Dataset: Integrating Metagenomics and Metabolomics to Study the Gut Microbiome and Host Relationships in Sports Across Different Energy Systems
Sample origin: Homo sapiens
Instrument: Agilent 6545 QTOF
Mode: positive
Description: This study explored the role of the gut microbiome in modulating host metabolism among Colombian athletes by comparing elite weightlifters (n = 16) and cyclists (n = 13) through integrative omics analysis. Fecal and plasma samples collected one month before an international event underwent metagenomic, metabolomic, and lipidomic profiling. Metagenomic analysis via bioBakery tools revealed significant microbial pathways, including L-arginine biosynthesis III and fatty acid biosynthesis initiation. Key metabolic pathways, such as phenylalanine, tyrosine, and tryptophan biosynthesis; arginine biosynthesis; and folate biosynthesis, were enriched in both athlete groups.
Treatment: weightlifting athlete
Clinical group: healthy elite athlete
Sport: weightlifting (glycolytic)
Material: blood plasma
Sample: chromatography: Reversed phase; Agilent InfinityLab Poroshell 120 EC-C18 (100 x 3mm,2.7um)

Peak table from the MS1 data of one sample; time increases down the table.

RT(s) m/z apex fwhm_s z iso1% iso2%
796 680.425 1.3e3 9 - - -
796 799.541 1.3e3 31 - - -
797 600.469 4.7e3 9 1 34 -
797 662.252 2.6e3 7 - - -
798 644.495 4.1e3 8 1 35 -
798 592.470 2.6e3 39 1 36 -
798 806.618 2.2e3 10 - - -
798 718.576 1.5e3 28 - - -
800 102.954 1.5e3 9 - - -
800 419.316 1.4e3 26 - - -
801 281.050 2.5e3 5 - - -
802 421.332 3.3e3 5 - - -
802 486.380 2.8e3 5 - - -
802 461.325 2.7e3 7 - - -
802 752.558 1.7e3 26 - - -
802 805.608 1.6e3 11 - - -
802 341.286 1.4e3 7 - - -
802 298.365 1.3e3 10 - - -
803 285.244 3.3e3 4 - - -
803 383.204 2.3e3 18 - - -
803 689.525 1.7e3 8 - - -
804 529.351 3.4e3 8 - - -
804 376.319 3.0e3 5 - - -
804 282.280 2.5e3 5 - - -
804 223.170 2.0e3 9 - - -
804 249.185 1.7e3 10 - - -
804 222.113 1.5e3 29 - - -
805 508.341 2.5e3 4 - - -
805 93.956 2.2e3 30 - - -
806 776.573 2.7e3 8 1 54 -
806 754.573 1.6e3 25 - - -
806 508.366 1.4e3 7 - - -
806 161.097 1.3e3 8 - - -
807 583.324 5.4e3 6 1 31 -
807 468.442 5.0e3 6 1 38 -
807 600.475 3.0e3 7 - - -
807 600.402 1.9e3 4 - - -
807 230.248 1.6e3 8 - - -
807 82.938 1.3e3 14 - - -
809 261.221 2.7e3 4 - - -
809 219.175 2.3e3 4 - - -
809 406.330 2.1e3 44 - - -
809 341.303 1.4e3 8 - - -
810 503.334 4.9e3 6 1 37 -
810 572.369 4.4e3 5 - - -
810 101.060 2.7e3 11 - - -
810 55.054 2.4e3 12 - - -
810 481.353 2.2e3 6 - - -
810 355.070 1.9e3 9 - - -
810 346.009 1.6e3 36 - - -
810 716.521 1.4e3 34 - - -
811 157.122 4.6e3 4 - - -
811 97.065 3.5e3 5 - - -
811 688.521 3.2e3 6 1 38 -
811 97.101 2.8e3 5 - - -
811 149.096 2.6e3 8 - - -
811 131.086 2.0e3 7 - - -
811 245.175 2.0e3 5 - - -
811 287.221 2.0e3 6 - - -
812 820.564 1.4e3 9 - - -
813 507.368 4.2e3 4 - - -
813 282.280 2.5e3 4 - - -
813 736.521 2.3e3 11 - - -
813 163.076 2.3e3 16 - - -
813 416.367 1.9e3 10 - - -
813 888.526 1.3e3 22 - - -
813 477.318 1.3e3 7 - - -
814 223.169 6.2e3 4 - - -
814 228.233 4.7e3 5 - - -
814 644.495 3.6e3 7 1 55 -
814 389.342 2.0e3 5 - - -
814 338.363 1.5e3 12 - - -
815 450.319 2.4e3 9 - - -
815 692.495 2.4e3 9 - - -
815 771.573 1.9e3 36 - - -
815 483.273 1.3e3 4 - - -
815 221.154 1.3e3 9 - - -
815 410.349 1.3e3 14 - - -
816 199.170 5.5e3 5 - - -
816 600.469 4.6e3 5 1 37 -
816 274.180 1.9e3 5 - - -
816 648.468 1.6e3 27 - - -
816 445.331 1.4e3 23 - - -
816 195.122 1.3e3 23 - - -
817 297.242 1.6e3 5 - - -
817 719.537 1.4e3 25 - - -
818 552.401 5.4e3 5 1 35 -
818 579.221 1.9e3 15 - - -
818 451.342 1.6e3 17 - - -
818 150.027 1.6e3 41 - - -
818 344.316 1.5e3 4 - - -
819 556.443 5.9e3 6 1 42 -
819 604.443 2.2e3 26 - - -
819 574.266 2.1e3 17 1 59 -
819 602.430 1.5e3 7 - - -
819 449.326 1.4e3 12 - - -
819 798.628 1.3e3 41 - - -
820 580.417 2.6e3 8 2 77 -
820 105.034 1.8e3 30 - - -
820 475.377 1.6e3 10 - - -
821 512.413 6.8e3 6 1 26 -
821 532.374 3.5e3 6 1 52 -
821 530.361 2.4e3 5 - - -
821 560.415 1.7e3 28 - - -
822 561.414 4.6e3 5 - - -
822 754.573 1.9e3 12 - - -
822 773.622 1.5e3 20 - - -
822 862.504 1.5e3 30 - - -
822 584.438 1.5e3 14 - - -
822 271.319 1.4e3 44 - - -
823 558.404 4.5e3 6 2 49 -
823 425.215 4.1e3 4 - - -
823 399.326 3.8e3 4 - - -
823 129.018 3.5e3 6 - - -
823 132.102 1.7e3 38 - - -
823 516.390 1.6e3 12 - - -
823 483.368 1.5e3 11 - - -
823 102.955 1.3e3 15 - - -
824 468.390 7.0e3 5 1 27 -
824 139.002 2.7e3 4 - - -
824 118.967 2.2e3 101 - - -
824 299.258 2.2e3 18 - - -
824 451.363 2.1e3 6 - - -
824 781.603 1.6e3 13 - - -
824 111.007 1.5e3 6 - - -
824 207.174 1.5e3 12 - - -
824 403.359 1.5e3 16 - - -
824 890.523 1.4e3 43 - - -
824 161.133 1.3e3 27 - - -
824 823.537 1.3e3 48 - - -
825 336.327 9.0e3 10 1 37 -
825 479.372 8.6e3 5 1 35 -
825 281.248 6.4e3 6 - - -
825 325.180 5.9e3 6 - - -
825 407.337 4.4e3 6 - - -
825 326.184 2.6e3 4 - - -
825 568.458 2.5e3 4 - - -
825 339.272 2.4e3 13 - - -
825 535.399 2.2e3 21 - - -
825 185.080 1.8e3 36 - - -
825 752.564 1.5e3 11 - - -
825 628.464 1.3e3 15 - - -
826 424.364 4.7e3 6 1 36 -
826 538.388 4.4e3 9 1 42 -
826 376.319 4.3e3 7 - - -
826 536.390 3.7e3 8 2 59 -
826 319.300 2.8e3 10 - - -
826 386.382 2.1e3 40 - - -
826 158.154 1.7e3 54 - - -
826 585.375 1.5e3 31 - - -
826 380.316 1.3e3 11 - - -
827 363.311 7.9e3 5 1 29 -
827 380.338 2.4e3 4 - - -
827 372.254 2.2e3 4 - - -
827 205.122 2.0e3 16 - - -
827 863.507 1.7e3 20 - - -
827 177.127 1.6e3 5 - - -
828 386.233 5.9e3 4 - - -
828 820.527 5.3e3 49 - - -
828 514.376 3.0e3 9 2 74 -
828 445.332 2.1e3 14 - - -
828 297.241 1.8e3 7 - - -
828 717.591 1.6e3 27 - - -
828 577.407 1.6e3 9 - - -
828 799.537 1.4e3 27 - - -
830 449.363 3.7e3 16 1 36 -
830 862.504 1.7e3 8 - - -
830 228.269 1.6e3 61 - - -
830 177.112 1.4e3 30 - - -
830 165.054 1.3e3 14 - - -
830 288.254 1.3e3 17 - - -
831 725.556 1.5e3 34 - - -
831 890.506 1.3e3 8 - - -
832 507.366 6.6e3 12 - - -
832 456.406 6.2e3 5 - - -
832 388.395 4.9e3 4 - - -
832 492.365 2.8e3 6 - - -
832 485.383 2.2e3 15 1 52 -
832 746.566 2.1e3 24 - - -
832 821.623 1.9e3 24 - - -
832 421.333 1.9e3 9 - - -
832 277.217 1.9e3 23 - - -
832 799.669 1.6e3 24 - - -
832 282.251 1.5e3 21 - - -
832 459.307 1.4e3 15 - - -
832 74.938 1.4e3 33 - - -
832 839.634 1.3e3 21 - - -
832 878.473 1.3e3 19 - - -
833 507.272 7.1e3 6 1 27 -
833 133.101 6.3e3 5 - - -
833 300.290 4.7e3 5 - - -
833 620.495 3.7e3 25 1 28 -
833 189.112 2.8e3 4 - - -
833 794.521 2.1e3 11 - - -
833 171.102 2.0e3 5 - - -
833 475.342 1.8e3 8 - - -
833 907.494 1.8e3 32 - - -
833 125.000 1.7e3 24 - - -
833 393.321 1.7e3 23 - - -
833 821.586 1.5e3 32 - - -
